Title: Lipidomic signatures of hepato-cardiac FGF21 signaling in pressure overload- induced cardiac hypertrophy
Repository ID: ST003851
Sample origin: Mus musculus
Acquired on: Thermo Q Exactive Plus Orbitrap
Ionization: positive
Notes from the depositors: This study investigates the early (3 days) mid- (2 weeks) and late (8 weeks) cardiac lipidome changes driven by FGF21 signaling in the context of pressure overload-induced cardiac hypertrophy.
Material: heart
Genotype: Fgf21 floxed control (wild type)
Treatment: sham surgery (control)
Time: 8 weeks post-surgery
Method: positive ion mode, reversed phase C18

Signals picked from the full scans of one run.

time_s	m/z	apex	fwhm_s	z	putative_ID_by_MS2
345	744.5550	3.7e6	7	-	C41H79NO8P+
345	794.5712	2.4e6	17	1
347	858.6024	1.4e6	10	-
349	703.5767	9.5e7	8	1
351	806.5656	2.8e9	10	1
351	184.0735	5.2e7	12	1
351	740.5236	3.6e6	10	1
351	651.5357	3.4e6	8	-
351	790.5773	1.4e6	12	1	PC O-38:7, C46H80NO7P [M+H]+
353	369.3516	3.0e6	10	1	C27H45+
355	772.5293	2.9e7	8	1	C45H75NO7P+
355	764.5607	1.0e6	13	-	PC O-36:6, C44H78NO7P [M+H]+
357	828.5513	2.3e6	25	-
358	706.5393	4.2e6	11	1	PC 30:0, C38H76NO8P [M+H]+
358	778.5766	1.5e6	9	1
362	832.5842	2.0e8	9	1	PC 40:7, C48H82NO8P [M+H]+
362	770.5710	1.4e6	17	1	C43H81NO8P+
362	854.5670	1.2e6	8	-
366	729.5919	8.3e6	12	1	SM 36:2;O2, C41H81N2O6P [M+H]+
368	836.5449	2.9e7	10	1	PS 40:6, C46H78NO10P [M+H]+
368	185.1650	2.6e6	105	-	C10H21N2O+
368	951.6450	2.6e6	10	1
368	190.1341	1.9e6	35	-
368	222.1965	1.7e6	105	-
370	252.2182	4.1e6	105	-
370	734.5135	2.8e6	8	1
370	196.1447	1.9e6	19	-	C10H18N3O+
370	202.1440	1.8e6	12	-
370	792.5550	1.5e6	8	-
372	732.5555	2.2e7	14	1
372	766.5752	4.1e6	8	1	C44H81NO7P+
372	651.5359	1.6e6	22	1
372	792.7173	1.2e6	8	1
372	911.5772	1.1e6	12	-
374	904.5921	8.9e6	10	1
374	1002.6655	3.2e6	10	1
374	946.6394	3.2e6	10	1
376	764.5239	5.5e8	10	1
376	627.5361	4.1e7	10	1
376	858.6018	8.4e6	10	1	PC 42:8, C50H84NO8P [M+H]+
